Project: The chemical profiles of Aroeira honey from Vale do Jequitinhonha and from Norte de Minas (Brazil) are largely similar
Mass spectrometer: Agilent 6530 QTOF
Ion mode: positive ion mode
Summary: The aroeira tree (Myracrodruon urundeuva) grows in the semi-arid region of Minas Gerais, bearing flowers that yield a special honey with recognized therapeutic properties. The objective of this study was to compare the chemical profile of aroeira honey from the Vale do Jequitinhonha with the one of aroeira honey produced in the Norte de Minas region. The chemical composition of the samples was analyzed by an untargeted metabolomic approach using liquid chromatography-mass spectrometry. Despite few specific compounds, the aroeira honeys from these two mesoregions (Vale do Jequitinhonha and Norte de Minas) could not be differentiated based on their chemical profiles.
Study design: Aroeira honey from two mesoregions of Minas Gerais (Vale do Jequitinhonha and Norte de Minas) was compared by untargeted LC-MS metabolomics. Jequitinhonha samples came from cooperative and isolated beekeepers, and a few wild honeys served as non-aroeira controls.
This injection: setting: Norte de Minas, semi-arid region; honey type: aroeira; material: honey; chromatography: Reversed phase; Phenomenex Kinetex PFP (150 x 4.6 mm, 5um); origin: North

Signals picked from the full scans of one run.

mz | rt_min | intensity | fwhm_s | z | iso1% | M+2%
337.088 | 9.96 | 2.1e4 | 5 | 1 | 17 | -
135.042 | 9.96 | 9.0e3 | 5 | 1 | 14 | -
267.112 | 9.97 | 1.3e4 | 5 | 1 | 23 | -
295.143 | 10.00 | 1.2e4 | 4 | 1 | 26 | -
427.221 | 10.01 | 1.2e4 | 7 | 1 | 30 | -
439.148 | 10.01 | 1.1e4 | 5 | 1 | 25 | 10
324.122 | 10.01 | 6.6e3 | 4 | 1 | 27 | -
317.119 | 10.03 | 1.1e4 | 4 | 1 | 17 | -
409.137 | 10.06 | 5.7e3 | 5 | 1 | 27 | -
170.055 | 10.07 | 1.5e4 | 4 | 1 | 15 | -
121.062 | 10.08 | 4.5e4 | 7 | 1 | 11 | -
271.084 | 10.08 | 7.2e3 | 5 | - | - | -
397.137 | 10.08 | 6.3e3 | 4 | - | - | -
106.063 | 10.10 | 6.3e3 | 4 | - | - | -
339.132 | 10.12 | 3.3e5 | 4 | 1 | 19 | 3
361.115 | 10.12 | 9.0e3 | 4 | 1 | 19 | -
351.103 | 10.12 | 9.1e4 | 8 | 1 | 17 | 4
311.111 | 10.12 | 1.5e4 | 7 | 1 | 18 | -
481.259 | 10.14 | 1.4e4 | 4 | 1 | 30 | -
120.078 | 10.14 | 7.9e3 | 5 | - | - | -
367.076 | 10.14 | 6.3e3 | 8 | 1 | 21 | -
180.099 | 10.18 | 4.9e4 | 4 | 1 | 11 | -
112.073 | 10.18 | 1.3e4 | 4 | 1 | 6 | -
138.089 | 10.18 | 6.3e3 | 5 | - | - | -
162.089 | 10.18 | 3.4e4 | 4 | 1 | 11 | -
371.164 | 10.20 | 6.7e3 | 5 | - | - | -
315.082 | 10.22 | 7.6e3 | 4 | 1 | 17 | -
394.162 | 10.23 | 6.4e3 | 4 | 1 | 31 | -
304.116 | 10.23 | 5.7e3 | 4 | - | - | -
269.126 | 10.26 | 1.1e5 | 4 | 1 | 19 | 2
251.116 | 10.26 | 2.2e4 | 4 | 1 | 18 | -
139.036 | 10.28 | 7.4e3 | 5 | - | - | -
337.087 | 10.28 | 2.9e4 | 6 | 1 | 16 | 3
135.041 | 10.28 | 1.1e4 | 6 | 1 | 11 | -
324.120 | 10.28 | 6.6e3 | 5 | - | - | -
106.063 | 10.28 | 6.2e3 | 9 | - | - | -
123.078 | 10.28 | 6.2e3 | 4 | 1 | 15 | -
207.135 | 10.30 | 1.0e4 | 4 | 1 | 16 | -
247.128 | 10.30 | 6.0e3 | 4 | 1 | 21 | -
421.201 | 10.31 | 1.0e4 | 4 | 1 | 24 | 9
421.204 | 10.32 | 9.0e3 | 5 | 1 | 26 | 10
121.061 | 10.34 | 1.9e4 | 5 | 1 | 11 | -
213.099 | 10.37 | 3.0e4 | 4 | 1 | 16 | -
195.089 | 10.37 | 1.9e4 | 4 | 1 | 15 | -
181.119 | 10.39 | 6.3e3 | 5 | - | - | -
247.128 | 10.40 | 1.1e4 | 7 | 1 | 18 | -
460.158 | 10.41 | 2.7e4 | 4 | 1 | 28 | 6
207.135 | 10.41 | 1.1e4 | 5 | 1 | 17 | -
348.105 | 10.41 | 1.0e4 | 4 | - | - | -
525.287 | 10.45 | 1.1e4 | 4 | 1 | 31 | -
213.041 | 10.47 | 8.9e3 | 7 | 1 | 14 | -
361.144 | 10.48 | 8.5e3 | 5 | - | - | -
116.104 | 10.49 | 9.5e4 | 10 | 1 | 8 | -
257.040 | 10.49 | 7.6e3 | 5 | 1 | 16 | -
217.047 | 10.50 | 9.8e3 | 5 | 1 | 13 | -
311.100 | 10.56 | 2.6e4 | 4 | 1 | 20 | -
409.210 | 10.56 | 1.9e4 | 6 | 1 | 25 | -
106.062 | 10.58 | 6.7e3 | 5 | - | - | -
427.148 | 10.59 | 1.4e4 | 6 | 1 | 26 | 10
477.200 | 10.59 | 6.4e3 | 5 | 1 | 37 | -
239.086 | 10.60 | 9.0e3 | 6 | - | - | -
205.013 | 10.63 | 1.8e4 | 4 | 1 | 12 | -
109.062 | 10.63 | 6.6e3 | 4 | - | - | -
121.061 | 10.64 | 1.1e5 | 4 | 1 | 10 | -
149.056 | 10.64 | 2.6e4 | 4 | 1 | 12 | -
251.019 | 10.64 | 1.1e4 | 4 | 1 | 19 | -
465.226 | 10.64 | 8.1e3 | 5 | 1 | 25 | -
355.099 | 10.64 | 6.0e3 | 3 | 1 | 39 | 24
395.156 | 10.67 | 1.0e4 | 5 | 1 | 30 | -
135.040 | 10.70 | 5.7e3 | 6 | - | - | -
569.311 | 10.72 | 7.9e3 | 4 | 1 | 27 | -
189.018 | 10.72 | 1.0e4 | 5 | 1 | 16 | -
241.040 | 10.72 | 8.3e3 | 4 | - | - | -
317.153 | 10.72 | 7.7e3 | 7 | 1 | 17 | -
235.023 | 10.72 | 7.6e3 | 5 | - | - | -
137.055 | 10.73 | 6.3e3 | 4 | 1 | 14 | -
285.119 | 10.75 | 9.5e3 | 25 | - | - | -
409.136 | 10.76 | 7.0e3 | 4 | - | - | -
130.061 | 10.77 | 9.0e3 | 4 | 1 | 12 | -
223.128 | 10.84 | 1.3e4 | 4 | 1 | 17 | -
277.093 | 10.84 | 7.2e3 | 4 | 1 | 24 | -
243.116 | 10.85 | 7.1e3 | 11 | - | - | -
405.169 | 10.85 | 6.5e3 | 5 | 1 | 21 | -
245.110 | 10.85 | 5.7e3 | 4 | 1 | 17 | -
267.109 | 10.87 | 2.5e4 | 23 | 1 | 21 | -
385.143 | 10.89 | 2.8e4 | 11 | - | - | -
227.066 | 10.91 | 6.6e3 | 4 | - | - | -
509.254 | 10.93 | 5.7e3 | 4 | 1 | 35 | -
106.061 | 10.94 | 7.1e3 | 10 | - | - | -
386.146 | 10.95 | 6.5e3 | 10 | - | - | -
193.046 | 10.96 | 8.2e3 | 4 | - | - | -
303.116 | 10.98 | 6.2e4 | 4 | 1 | 16 | 3
279.109 | 10.98 | 2.0e4 | 4 | 1 | 21 | -
123.076 | 10.98 | 1.7e4 | 4 | 1 | 10 | -
165.087 | 10.98 | 9.2e3 | 5 | 1 | 13 | -
263.123 | 10.98 | 6.2e3 | 4 | - | - | -
321.127 | 11.01 | 8.2e3 | 4 | - | - | -
227.114 | 11.07 | 2.2e4 | 5 | 1 | 18 | -
209.103 | 11.07 | 1.1e4 | 4 | 1 | 20 | -
347.118 | 11.10 | 1.5e4 | 4 | 1 | 21 | -
345.150 | 11.10 | 7.3e3 | 5 | 1 | 27 | -
385.143 | 11.11 | 4.3e4 | 6 | 1 | 20 | -
369.143 | 11.14 | 6.9e3 | 3 | 1 | 23 | -
185.111 | 11.15 | 1.4e4 | 6 | 1 | 13 | -
273.163 | 11.16 | 1.0e4 | 10 | 1 | 18 | -
353.153 | 11.18 | 6.2e4 | 4 | 1 | 19 | 4
683.323 | 11.18 | 2.3e4 | 3 | 1 | 39 | 10
362.214 | 11.19 | 8.5e3 | 5 | 1 | 25 | -
387.159 | 11.21 | 1.5e4 | 4 | 1 | 21 | -
249.142 | 11.21 | 5.8e3 | 4 | 1 | 15 | -
265.137 | 11.24 | 2.0e4 | 4 | 1 | 15 | -
106.061 | 11.24 | 6.9e3 | 14 | - | - | -
139.107 | 11.25 | 6.9e3 | 5 | 1 | 13 | -
107.070 | 11.26 | 6.3e3 | 98 | - | - | -
121.047 | 11.31 | 5.6e3 | 20 | - | - | -
355.169 | 11.35 | 2.3e4 | 5 | 1 | 19 | 4
387.158 | 11.41 | 1.5e4 | 6 | - | - | -
230.061 | 11.41 | 1.4e4 | 4 | 1 | 20 | 15
262.011 | 11.41 | 7.1e3 | 5 | 1 | 19 | -
121.059 | 11.42 | 1.5e5 | 5 | 1 | 11 | -
371.075 | 11.42 | 6.8e4 | 4 | 1 | 20 | 4
205.011 | 11.42 | 6.1e4 | 5 | 1 | 10 | -
355.098 | 11.42 | 2.2e4 | 4 | 1 | 37 | 26
393.058 | 11.42 | 1.0e4 | 4 | 1 | 19 | -
235.040 | 11.42 | 5.7e3 | 5 | - | - | -
251.017 | 11.42 | 1.7e4 | 5 | 1 | 17 | -
211.028 | 11.42 | 6.9e3 | 5 | 1 | 13 | 22
537.141 | 11.42 | 6.2e3 | 3 | 1 | 27 | -
265.091 | 11.45 | 2.7e5 | 4 | 1 | 18 | -
267.102 | 11.45 | 7.5e3 | 4 | - | - | -
371.160 | 11.47 | 7.6e3 | 8 | - | - | -
118.059 | 11.49 | 1.2e5 | 4 | 1 | 8 | -
146.054 | 11.49 | 5.4e4 | 4 | 1 | 14 | -
117.051 | 11.49 | 1.1e4 | 5 | - | - | -
281.169 | 11.51 | 1.4e4 | 5 | 1 | 21 | -
314.133 | 11.56 | 2.7e4 | 4 | - | - | -
268.127 | 11.56 | 1.1e4 | 4 | 1 | 23 | -
227.053 | 11.58 | 4.3e4 | 6 | 1 | 10 | -
399.181 | 11.58 | 2.5e4 | 4 | 1 | 32 | 26
211.086 | 11.58 | 1.9e4 | 6 | - | - | -
233.070 | 11.58 | 1.7e4 | 5 | 1 | 13 | -
209.042 | 11.58 | 9.8e3 | 5 | - | - | -
243.025 | 11.58 | 7.4e3 | 6 | - | - | -
301.135 | 11.58 | 7.6e4 | 5 | 1 | 16 | -
415.159 | 11.58 | 4.3e4 | 4 | 1 | 23 | -
413.261 | 11.58 | 1.3e4 | 21 | - | - | -
437.141 | 11.58 | 7.3e3 | 4 | 1 | 30 | -
225.014 | 11.58 | 6.5e3 | 4 | 1 | 13 | -
125.090 | 11.59 | 1.5e4 | 6 | 1 | 10 | -
139.000 | 11.59 | 1.2e4 | 5 | - | - | -
106.060 | 11.59 | 6.3e3 | 6 | - | - | -
107.072 | 11.62 | 6.0e3 | 2 | - | - | -
359.214 | 11.63 | 1.0e4 | 4 | 1 | 19 | -
263.119 | 11.63 | 2.9e4 | 4 | 1 | 16 | -
241.138 | 11.63 | 2.0e4 | 5 | 1 | 21 | -
141.048 | 11.63 | 8.3e3 | 4 | - | - | -
197.111 | 11.64 | 1.6e4 | 4 | 1 | 18 | -
223.125 | 11.65 | 5.9e3 | 6 | - | - | -
267.107 | 11.66 | 1.5e4 | 6 | 1 | 20 | -
109.095 | 11.67 | 7.4e3 | 5 | - | - | -
211.059 | 11.68 | 7.6e3 | 4 | - | - | -
130.117 | 11.70 | 1.7e4 | 5 | 1 | 13 | -
410.144 | 11.74 | 1.2e4 | 4 | 1 | 33 | -
107.068 | 11.74 | 6.7e3 | 24 | - | - | -
190.995 | 11.80 | 5.2e4 | 4 | 1 | 10 | -
135.038 | 11.80 | 4.7e4 | 4 | 1 | 10 | -
343.044 | 11.80 | 2.1e4 | 3 | 1 | 21 | 5
327.066 | 11.80 | 8.2e3 | 3 | 1 | 29 | 26
153.048 | 11.80 | 7.3e3 | 4 | - | - | -
216.045 | 11.80 | 7.0e3 | 4 | - | - | -
247.994 | 11.80 | 6.7e3 | 4 | - | - | -
109.059 | 11.81 | 1.3e4 | 8 | - | - | -
267.114 | 11.83 | 2.3e4 | 4 | 1 | 17 | -
369.146 | 11.83 | 9.9e3 | 5 | 1 | 20 | 12
137.054 | 11.86 | 6.5e3 | 4 | 1 | 14 | -
345.146 | 11.87 | 1.2e4 | 6 | 1 | 25 | -
228.095 | 11.90 | 7.6e3 | 4 | 1 | 21 | -
122.092 | 11.92 | 2.7e4 | 128 | - | - | -
121.046 | 11.94 | 5.7e3 | 31 | - | - | -
375.194 | 11.96 | 9.1e3 | 9 | 1 | 30 | -
277.128 | 11.98 | 7.3e3 | 4 | 1 | 23 | -
351.089 | 11.98 | 5.8e3 | 34 | - | - | -
323.133 | 11.99 | 3.9e4 | 4 | 1 | 22 | 5
178.080 | 11.99 | 8.1e3 | 4 | - | - | -
132.075 | 11.99 | 6.4e3 | 4 | - | - | -
334.101 | 12.01 | 1.5e4 | 52 | - | - | -
267.056 | 12.01 | 1.0e4 | 35 | - | - | -
247.125 | 12.01 | 8.9e3 | 4 | 1 | 23 | -
141.958 | 12.07 | 2.9e4 | 5 | - | - | -
149.023 | 12.07 | 1.7e4 | 5 | - | - | -
308.089 | 12.10 | 3.2e4 | 5 | 1 | 20 | 6
267.062 | 12.11 | 2.1e4 | 5 | 1 | 16 | -
125.986 | 12.12 | 1.8e4 | 5 | - | - | -
279.159 | 12.12 | 8.6e3 | 5 | 1 | 22 | -
211.095 | 12.12 | 7.9e3 | 5 | - | - | -
333.105 | 12.12 | 3.2e4 | 6 | 1 | 19 | -
301.142 | 12.12 | 1.4e4 | 5 | 1 | 22 | -
122.096 | 12.12 | 1.2e4 | 6 | - | - | -
128.951 | 12.15 | 1.1e4 | 3 | - | - | -
172.977 | 12.15 | 9.9e3 | 7 | - | - | -
